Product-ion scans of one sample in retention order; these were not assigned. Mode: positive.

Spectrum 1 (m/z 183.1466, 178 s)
183.148 (75); 178.989 (6); 177.064 (7); 161.096 (13); 160.067 (7); 159.968 (27); 157.139 (7); 156.137 (100); 152.025 (7); 148.974 (7); 143.083 (8); 141.952 (14); 115.024 (7); 113.959 (6)

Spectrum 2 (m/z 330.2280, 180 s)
330.230 (100); 315.128 (10); 312.081 (11); 299.069 (10); 281.019 (9); 271.102 (10); 245.077 (9); 237.994 (8); 230.052 (11); 201.087 (8); 149.055 (85); 147.082 (9); 145.045 (13); 109.096 (24)

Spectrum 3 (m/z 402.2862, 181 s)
402.287 (100); 400.268 (12); 399.918 (5); 341.174 (5); 301.259 (5); 267.009 (6); 247.104 (5); 164.077 (5); 157.050 (5); 151.139 (5); 131.044 (4); 113.091 (6); 107.010 (5); 99.077 (5)

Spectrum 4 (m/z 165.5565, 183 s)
164.015 (61); 163.008 (73); 143.990 (67); 137.052 (53); 132.080 (61); 126.063 (67); 125.985 (100); 84.954 (51)

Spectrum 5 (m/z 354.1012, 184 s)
354.099 (100); 352.089 (6); 299.201 (8); 275.144 (33); 274.144 (74); 273.079 (10); 269.015 (9); 232.991 (6); 190.065 (7); 189.051 (37); 171.042 (8); 143.026 (7); 121.100 (7); 86.091 (6)

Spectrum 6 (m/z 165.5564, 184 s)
163.832 (42); 149.076 (72); 143.993 (42); 135.107 (50); 131.031 (66); 126.062 (100); 126.041 (56); 111.040 (44); 84.953 (100)

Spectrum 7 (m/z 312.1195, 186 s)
312.119 (35); 310.202 (100); 253.142 (2); 252.132 (2); 251.124 (12); 157.048 (2); 149.089 (6); 149.055 (11); 131.086 (3); 121.099 (4); 85.024 (30); 81.064 (2)

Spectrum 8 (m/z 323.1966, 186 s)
323.196 (100); 301.067 (7); 287.223 (17); 283.076 (8); 279.016 (10); 227.140 (17); 213.128 (14); 209.079 (13); 173.153 (10); 171.079 (16); 158.996 (9); 152.982 (8); 135.106 (9); 109.064 (8)

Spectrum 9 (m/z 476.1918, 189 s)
476.197 (54); 460.268 (9); 325.145 (10); 301.166 (22); 300.160 (100); 288.109 (9); 237.108 (9); 235.127 (9); 215.064 (28); 187.071 (13); 169.061 (11); 162.109 (13); 118.991 (10); 112.069 (16)

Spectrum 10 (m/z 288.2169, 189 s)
269.186 (41); 247.074 (34); 242.153 (53); 229.138 (60); 227.964 (45); 205.122 (33); 202.081 (33); 199.144 (29); 161.117 (28); 158.093 (27); 141.090 (30); 127.106 (48); 118.992 (28); 85.023 (100)

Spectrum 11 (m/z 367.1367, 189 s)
365.210 (6); 365.136 (100); 347.182 (12); 307.037 (6); 288.020 (6); 265.192 (7); 244.212 (6); 241.939 (9); 217.165 (7); 203.011 (5); 199.019 (37); 191.104 (17); 173.132 (6); 85.089 (6)

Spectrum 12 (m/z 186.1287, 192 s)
186.128 (16); 181.126 (17); 177.997 (7); 163.112 (100); 154.967 (7); 145.101 (37); 143.997 (5); 137.054 (5); 128.089 (8); 127.093 (16); 107.045 (6); 97.042 (7); 75.020 (8)

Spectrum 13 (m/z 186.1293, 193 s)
186.132 (20); 182.103 (9); 181.122 (25); 164.108 (6); 163.112 (100); 163.001 (8); 161.987 (8); 158.008 (7); 145.103 (19); 144.990 (6); 127.087 (8); 107.048 (6); 83.080 (9); 75.019 (8)

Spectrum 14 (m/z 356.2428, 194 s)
312.083 (54); 303.176 (63); 243.015 (100); 239.167 (61); 231.021 (61); 220.031 (61); 219.115 (57); 215.146 (74); 198.138 (65); 180.108 (54); 179.092 (54); 162.007 (57); 153.125 (85); 98.983 (52)

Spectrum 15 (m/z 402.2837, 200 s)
402.286 (100); 368.197 (7); 365.168 (7); 362.931 (11); 340.130 (9); 334.157 (9); 328.997 (11); 317.002 (6); 316.148 (7); 301.204 (6); 273.078 (9); 248.062 (6); 199.157 (10); 121.099 (11)

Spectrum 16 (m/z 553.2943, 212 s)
553.293 (100); 508.146 (8); 493.038 (9); 485.262 (9); 460.996 (8); 407.046 (8); 404.940 (8); 339.889 (8); 337.105 (8); 244.147 (8); 235.107 (9); 212.179 (11); 159.115 (8); 131.071 (8)

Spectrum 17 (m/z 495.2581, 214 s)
461.975 (8); 448.997 (7); 337.106 (8); 320.231 (40); 319.275 (6); 319.226 (100); 301.144 (7); 299.184 (6); 283.206 (7); 278.863 (5); 273.223 (11); 259.141 (6); 236.132 (6); 148.115 (6)

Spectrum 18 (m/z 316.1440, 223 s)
309.874 (6); 304.167 (7); 284.011 (5); 273.082 (7); 263.101 (8); 232.984 (6); 214.969 (10); 212.962 (5); 180.100 (27); 172.951 (5); 150.058 (9); 149.055 (100); 105.029 (11); 83.078 (6)

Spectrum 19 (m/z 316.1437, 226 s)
303.214 (5); 303.167 (9); 293.193 (5); 258.062 (5); 240.054 (15); 222.069 (6); 222.041 (13); 221.990 (5); 180.097 (69); 168.027 (6); 149.054 (100); 138.085 (6); 133.046 (5); 124.069 (5)

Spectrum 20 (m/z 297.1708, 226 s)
295.151 (14); 271.146 (15); 235.126 (44); 180.099 (92); 172.078 (22); 166.083 (100); 164.073 (15); 163.075 (14); 154.072 (33); 140.075 (18); 127.092 (14); 126.085 (33); 125.077 (14); 124.064 (14)

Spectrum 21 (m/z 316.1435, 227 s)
303.171 (21); 276.084 (4); 274.902 (4); 257.275 (5); 240.049 (6); 222.041 (4); 213.010 (5); 204.038 (6); 180.157 (5); 180.098 (18); 177.028 (4); 150.061 (6); 149.056 (100); 105.017 (4)

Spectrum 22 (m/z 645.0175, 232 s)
645.023 (93); 598.979 (31); 597.046 (32); 587.267 (29); 565.246 (36); 559.086 (32); 506.858 (33); 432.106 (35); 412.841 (37); 337.105 (100); 312.069 (28); 300.974 (36); 268.824 (35); 164.916 (35)

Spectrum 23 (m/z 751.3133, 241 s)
711.057 (6); 643.743 (4); 608.791 (4); 604.877 (6); 572.245 (4); 558.512 (4); 522.150 (4); 518.045 (7); 439.203 (6); 438.198 (33); 437.192 (100); 437.148 (10); 436.999 (5); 215.058 (4)

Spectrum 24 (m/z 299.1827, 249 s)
299.181 (100); 254.188 (6); 253.177 (6); 247.238 (4); 239.162 (8); 213.897 (6); 208.979 (6); 133.083 (8)

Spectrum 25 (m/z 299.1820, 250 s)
299.182 (100); 272.900 (9); 257.079 (7); 253.171 (6); 250.902 (4); 228.926 (5); 221.189 (4); 218.999 (6); 217.012 (5); 200.095 (6); 182.124 (4); 145.013 (6); 136.995 (7); 90.956 (4)

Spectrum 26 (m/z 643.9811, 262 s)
641.043 (61); 574.488 (50); 560.243 (55); 546.982 (61); 525.023 (53); 523.013 (61); 496.868 (50); 465.068 (50); 458.839 (50); 440.922 (55); 409.816 (79); 342.953 (68); 337.089 (100); 165.088 (63)

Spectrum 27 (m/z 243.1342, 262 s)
243.134 (100); 241.110 (7); 229.025 (7); 226.875 (5); 183.981 (6); 132.982 (6)

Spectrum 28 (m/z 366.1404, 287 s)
366.140 (100); 361.820 (17); 350.205 (16); 348.184 (14); 339.926 (12); 249.040 (23); 232.960 (12); 164.920 (25)

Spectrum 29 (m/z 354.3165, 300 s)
354.316 (16); 352.201 (8); 349.313 (16); 332.306 (15); 331.303 (100); 313.296 (27); 264.911 (9); 225.180 (6); 148.082 (7); 147.082 (12); 141.106 (7); 107.047 (7); 97.092 (9); 76.998 (14)

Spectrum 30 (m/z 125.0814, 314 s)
90.943 (100); 84.059 (76)

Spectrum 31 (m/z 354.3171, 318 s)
354.319 (73); 349.316 (10); 332.299 (11); 331.304 (100); 315.291 (10); 314.293 (24); 305.983 (9); 281.155 (10); 231.216 (8); 187.113 (10); 141.045 (8); 118.071 (8); 111.112 (8); 75.019 (17)

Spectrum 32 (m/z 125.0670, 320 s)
115.956 (100); 83.055 (75)

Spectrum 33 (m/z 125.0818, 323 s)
115.958 (80); 101.944 (100)

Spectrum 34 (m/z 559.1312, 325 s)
559.130 (100); 374.096 (6); 373.099 (3); 372.103 (3); 371.091 (2); 365.141 (2); 358.072 (3); 357.070 (6); 300.055 (2); 287.012 (3); 225.061 (6); 224.058 (2); 223.062 (6); 207.022 (3)

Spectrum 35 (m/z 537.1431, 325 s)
373.098 (22); 372.112 (25); 371.100 (100); 359.282 (11); 357.065 (31); 356.071 (58); 355.071 (73); 299.270 (12); 299.057 (28); 297.077 (13); 283.290 (12); 266.996 (23); 224.063 (31); 223.057 (45)

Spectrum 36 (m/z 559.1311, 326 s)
559.133 (100); 375.098 (2); 374.109 (3); 373.092 (5); 372.100 (5); 371.099 (2); 358.073 (2); 357.063 (7); 355.071 (2); 301.078 (2); 299.086 (2); 286.008 (2); 224.062 (3); 223.059 (6)

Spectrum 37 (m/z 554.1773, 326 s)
550.621 (28); 373.099 (30); 372.102 (50); 371.105 (89); 357.066 (25); 356.077 (27); 355.070 (100); 299.063 (39); 298.083 (22); 297.077 (31); 281.050 (21); 225.038 (19); 224.062 (38); 223.061 (75)

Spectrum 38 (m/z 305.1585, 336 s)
305.158 (100); 303.163 (10); 282.887 (8); 280.890 (8); 268.912 (5); 261.135 (4); 252.903 (6); 248.146 (6); 236.870 (6); 80.942 (6)

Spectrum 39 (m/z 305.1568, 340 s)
305.157 (100); 303.148 (6); 280.905 (7); 252.908 (11); 252.126 (7); 244.869 (7); 243.020 (7); 229.934 (8); 221.878 (6); 125.044 (7)

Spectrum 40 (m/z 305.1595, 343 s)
305.155 (100); 289.276 (6); 282.892 (7); 281.902 (6); 280.851 (11); 262.896 (8); 237.890 (6); 220.894 (5); 210.161 (6); 161.095 (6); 127.107 (5); 99.038 (9)

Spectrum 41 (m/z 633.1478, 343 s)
633.151 (100); 375.077 (5); 373.102 (16); 372.173 (4); 372.107 (14); 362.026 (5); 357.073 (24); 356.071 (7); 355.073 (12); 301.060 (4); 282.059 (5); 269.001 (6); 225.063 (10); 223.062 (10)

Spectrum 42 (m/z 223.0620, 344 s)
223.063 (100); 209.020 (30); 208.028 (13); 207.051 (13); 207.024 (34); 200.973 (29); 194.997 (14); 190.998 (28); 178.974 (14); 162.905 (15); 154.952 (15); 153.960 (14); 135.076 (12); 83.015 (17)

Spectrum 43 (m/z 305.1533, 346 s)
305.156 (100); 299.884 (4); 287.062 (5); 286.220 (6); 282.891 (8); 245.878 (7); 244.004 (5); 243.133 (7); 238.900 (6); 237.883 (4); 74.956 (4)

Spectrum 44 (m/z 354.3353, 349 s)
349.308 (16); 332.345 (8); 332.304 (50); 331.302 (100); 313.296 (22); 295.287 (14); 245.226 (8); 167.177 (7); 147.080 (10); 135.077 (13); 127.092 (10); 121.063 (7); 113.073 (20); 111.105 (7)

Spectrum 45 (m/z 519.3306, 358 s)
481.278 (17); 461.307 (8); 460.302 (19); 459.301 (63); 459.246 (11); 437.668 (8); 404.241 (24); 403.241 (33); 348.180 (23); 347.916 (7); 347.174 (100); 292.116 (7); 291.112 (27); 235.060 (7)

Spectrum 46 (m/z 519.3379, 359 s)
481.287 (29); 461.301 (12); 460.309 (27); 459.301 (100); 404.237 (20); 403.299 (9); 403.236 (55); 348.181 (15); 347.178 (90); 291.112 (20); 235.049 (21); 212.084 (9); 176.994 (9); 173.079 (10)

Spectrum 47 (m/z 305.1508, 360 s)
303.153 (26); 298.901 (27); 282.899 (35); 281.889 (22); 280.903 (50); 280.803 (20); 262.886 (46); 254.891 (20); 252.907 (100); 236.886 (25); 234.864 (25); 225.159 (34); 217.876 (21); 211.888 (20)

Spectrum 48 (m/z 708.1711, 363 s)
708.176 (100); 548.022 (11); 479.098 (7); 464.115 (8); 373.095 (30); 371.101 (9); 365.145 (11); 361.022 (8); 359.029 (17); 357.040 (8); 356.069 (12); 355.069 (10); 301.058 (12); 299.070 (10)

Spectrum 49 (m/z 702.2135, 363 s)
447.115 (15); 446.121 (18); 445.120 (50); 429.086 (33); 373.101 (18); 372.100 (48); 371.102 (100); 359.028 (17); 356.072 (17); 355.071 (43); 299.060 (26); 297.080 (22); 281.052 (12); 223.061 (39)

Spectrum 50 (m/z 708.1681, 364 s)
708.167 (100); 447.112 (8); 446.116 (10); 374.105 (5); 373.102 (7); 365.128 (10); 358.060 (6); 357.071 (8); 301.067 (6); 227.052 (5); 226.067 (6); 225.045 (6); 224.064 (5); 223.067 (6)

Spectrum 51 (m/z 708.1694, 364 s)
708.168 (100); 432.085 (7); 431.095 (12); 374.107 (11); 373.098 (7); 365.132 (17); 357.066 (10); 355.068 (16); 337.106 (7); 301.059 (6); 299.063 (5); 283.031 (6); 282.045 (5); 224.061 (10)

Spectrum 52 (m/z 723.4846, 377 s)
686.432 (14); 685.432 (18); 665.462 (9); 664.463 (35); 663.455 (100); 608.392 (33); 607.392 (32); 552.327 (8); 551.323 (34); 498.267 (7); 495.259 (18); 439.204 (9); 280.106 (6); 98.994 (7)

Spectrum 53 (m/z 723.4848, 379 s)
686.443 (10); 685.439 (22); 665.469 (9); 664.457 (47); 663.457 (100); 608.398 (20); 607.394 (40); 553.333 (3); 552.333 (9); 551.330 (30); 496.268 (10); 495.268 (24); 439.202 (5); 383.147 (7)

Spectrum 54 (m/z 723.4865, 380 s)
686.443 (7); 685.439 (19); 665.462 (12); 664.459 (41); 663.452 (100); 609.395 (3); 608.395 (14); 607.391 (36); 552.332 (11); 551.330 (20); 496.270 (4); 495.267 (17); 440.203 (3); 439.206 (7)

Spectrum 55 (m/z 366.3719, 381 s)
366.376 (100); 364.220 (16); 349.345 (43); 349.265 (21); 338.930 (16); 245.136 (20); 243.102 (21); 190.915 (28); 169.048 (16); 165.085 (19); 128.108 (19); 123.110 (18); 109.098 (17); 81.063 (17)

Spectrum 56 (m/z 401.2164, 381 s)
399.311 (17); 389.702 (19); 378.000 (16); 367.995 (14); 354.692 (11); 354.178 (9); 353.674 (9); 353.182 (27); 352.681 (100); 326.156 (10); 324.650 (9); 254.997 (9); 133.972 (9); 115.960 (14)

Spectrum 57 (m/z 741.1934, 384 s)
506.107 (14); 504.104 (24); 503.112 (15); 430.097 (21); 429.091 (33); 359.026 (40); 355.062 (42); 300.061 (52); 299.093 (24); 299.060 (100); 281.054 (15); 225.048 (30); 149.042 (21); 147.060 (19)

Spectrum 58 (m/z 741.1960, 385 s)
505.110 (28); 504.107 (33); 503.109 (69); 430.087 (21); 429.088 (31); 415.035 (16); 359.031 (30); 355.073 (25); 341.018 (10); 300.061 (20); 299.061 (100); 281.049 (17); 239.096 (14); 225.042 (18)

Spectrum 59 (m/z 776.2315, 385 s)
503.106 (20); 445.118 (39); 429.091 (26); 373.102 (25); 372.102 (48); 371.102 (100); 357.069 (24); 356.067 (42); 355.066 (80); 299.060 (60); 297.080 (20); 285.010 (28); 225.043 (30); 223.063 (43)

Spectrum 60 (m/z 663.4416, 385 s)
610.393 (5); 609.396 (15); 608.396 (57); 607.394 (100); 553.330 (8); 552.331 (37); 551.328 (100); 496.273 (25); 495.268 (97); 440.207 (4); 439.202 (37); 383.142 (17); 327.078 (8); 307.107 (5)

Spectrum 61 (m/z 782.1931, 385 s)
782.187 (100); 446.121 (19); 445.119 (20); 432.085 (25); 374.093 (27); 373.090 (30); 372.103 (65); 371.098 (39); 361.031 (20); 358.067 (23); 357.072 (37); 355.071 (56); 301.059 (31); 299.060 (26)

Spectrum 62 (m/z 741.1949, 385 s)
505.109 (28); 504.109 (34); 503.108 (61); 429.088 (51); 416.033 (15); 415.035 (36); 359.027 (36); 355.069 (27); 300.063 (21); 299.061 (100); 281.047 (17); 239.094 (42); 225.042 (16); 149.041 (20)

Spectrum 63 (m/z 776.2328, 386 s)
445.120 (37); 429.089 (32); 373.100 (29); 372.103 (38); 371.105 (100); 359.025 (19); 357.071 (20); 356.069 (24); 355.069 (72); 341.015 (17); 299.059 (36); 297.081 (23); 285.014 (23); 223.061 (22)

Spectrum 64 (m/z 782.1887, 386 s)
782.188 (100); 375.106 (23); 374.107 (35); 373.096 (40); 372.101 (36); 371.102 (70); 357.066 (60); 356.077 (18); 355.075 (48); 302.063 (22); 301.059 (24); 297.087 (20); 284.044 (21); 225.060 (21)

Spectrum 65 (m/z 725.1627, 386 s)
686.437 (16); 685.436 (21); 665.457 (11); 664.457 (43); 663.453 (100); 608.391 (16); 607.391 (40); 553.334 (4); 552.330 (10); 551.329 (33); 496.276 (6); 495.268 (16); 439.205 (9); 383.142 (5)

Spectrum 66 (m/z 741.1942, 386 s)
504.107 (29); 503.111 (39); 430.092 (19); 429.089 (27); 415.040 (18); 359.028 (31); 355.072 (15); 344.979 (15); 341.018 (14); 300.060 (40); 299.061 (100); 281.051 (16); 239.095 (19); 225.039 (16)

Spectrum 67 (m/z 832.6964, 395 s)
777.584 (6); 766.630 (7); 672.634 (15); 671.627 (34); 670.633 (100); 653.621 (8); 652.613 (30); 651.903 (6); 634.610 (15); 625.046 (6); 616.596 (6); 337.103 (7); 173.076 (10); 158.981 (6)

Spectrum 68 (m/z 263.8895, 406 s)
263.892 (13); 262.174 (6); 262.132 (100); 261.892 (10); 252.905 (11); 238.906 (10); 234.894 (17); 219.172 (6); 218.898 (6); 211.879 (6); 178.208 (9); 177.060 (5); 132.079 (7); 125.073 (6)

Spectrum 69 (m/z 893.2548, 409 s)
445.121 (39); 429.091 (27); 373.098 (22); 372.102 (23); 371.103 (93); 359.028 (42); 357.063 (24); 356.069 (46); 355.069 (100); 299.061 (44); 297.082 (21); 285.010 (19); 281.048 (19); 239.097 (26)

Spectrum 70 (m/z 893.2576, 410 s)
446.121 (18); 445.119 (53); 430.090 (26); 429.089 (23); 373.095 (28); 372.103 (41); 371.103 (77); 359.029 (34); 357.074 (32); 356.068 (46); 355.070 (100); 299.064 (39); 239.094 (18); 223.066 (24)

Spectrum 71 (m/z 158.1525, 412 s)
158.152 (100); 143.961 (6); 139.985 (8); 133.969 (16); 118.114 (6); 118.014 (8); 117.955 (16); 117.917 (5); 115.958 (4); 102.086 (5); 98.098 (4); 92.952 (4)

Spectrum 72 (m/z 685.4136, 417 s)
683.634 (7); 627.390 (13); 626.458 (7); 626.389 (54); 625.384 (100); 625.320 (9); 587.991 (7); 570.328 (16); 569.315 (30); 568.849 (7); 513.266 (10); 503.829 (9); 457.191 (14); 342.139 (7)

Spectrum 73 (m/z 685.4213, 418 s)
685.426 (18); 634.026 (8); 627.368 (11); 626.389 (35); 625.386 (100); 612.470 (8); 589.664 (8); 570.320 (10); 569.879 (10); 569.316 (44); 514.267 (15); 513.256 (28); 375.794 (8); 193.088 (8)

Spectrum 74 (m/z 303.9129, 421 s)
298.910 (50); 287.124 (14); 282.902 (16); 281.897 (21); 280.900 (100); 271.314 (15); 262.887 (39); 254.892 (23); 252.905 (33); 250.884 (20); 237.886 (14); 236.889 (17); 234.898 (40); 204.883 (21)

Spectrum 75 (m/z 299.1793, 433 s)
280.894 (52); 253.186 (46); 243.027 (39); 241.139 (63); 240.151 (70); 240.127 (39); 239.147 (57); 221.116 (46); 217.053 (61); 213.013 (54); 146.070 (67); 133.079 (100); 127.155 (54); 95.043 (39)

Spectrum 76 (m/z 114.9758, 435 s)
114.972 (33); 110.955 (25); 92.941 (86); 91.958 (38); 74.931 (100)

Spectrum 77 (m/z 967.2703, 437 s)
519.141 (16); 445.117 (46); 430.087 (17); 429.087 (81); 372.104 (25); 371.102 (86); 359.030 (48); 357.069 (38); 356.074 (38); 355.071 (100); 301.068 (13); 299.061 (15); 239.094 (24); 223.061 (19)

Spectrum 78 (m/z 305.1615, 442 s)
305.159 (100); 298.910 (4); 282.905 (7); 281.903 (7); 280.905 (35); 279.888 (6); 276.868 (5); 262.888 (4); 254.898 (9); 251.883 (4); 211.896 (4); 180.095 (5); 174.954 (4); 124.074 (5)

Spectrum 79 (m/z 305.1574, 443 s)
305.158 (100); 303.103 (4); 298.923 (5); 282.900 (8); 280.901 (25); 264.881 (5); 254.900 (3); 252.899 (8); 245.889 (6); 209.874 (5); 195.893 (5); 191.889 (12); 137.917 (4); 134.093 (3)

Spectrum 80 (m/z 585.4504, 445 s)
585.449 (100); 555.825 (11); 536.763 (14); 509.029 (20); 404.930 (12); 390.836 (12); 388.781 (11); 337.098 (12); 281.027 (13); 241.052 (12); 219.933 (11); 178.982 (12); 170.997 (12); 80.004 (12)

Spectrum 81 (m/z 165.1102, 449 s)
165.110 (100); 148.082 (13); 147.089 (4); 137.101 (2); 131.071 (3); 125.088 (2); 124.081 (15); 123.085 (2); 83.055 (6)

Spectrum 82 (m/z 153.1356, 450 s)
153.136 (100); 151.163 (3); 137.104 (5); 136.059 (3); 135.097 (2); 130.930 (2); 126.933 (2); 125.066 (2); 111.086 (2); 87.049 (4); 84.076 (2)

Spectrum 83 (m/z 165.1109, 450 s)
165.111 (100); 149.078 (6); 148.083 (17); 143.996 (3); 140.073 (3); 131.095 (3); 125.103 (3); 124.109 (3); 124.081 (5); 123.088 (3); 117.955 (3); 110.069 (4); 84.950 (3); 83.053 (3)

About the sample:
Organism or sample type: Homo sapiens
Mass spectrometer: maXis
Clinical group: healthy
Material: urine
Data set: DrugMetabolism
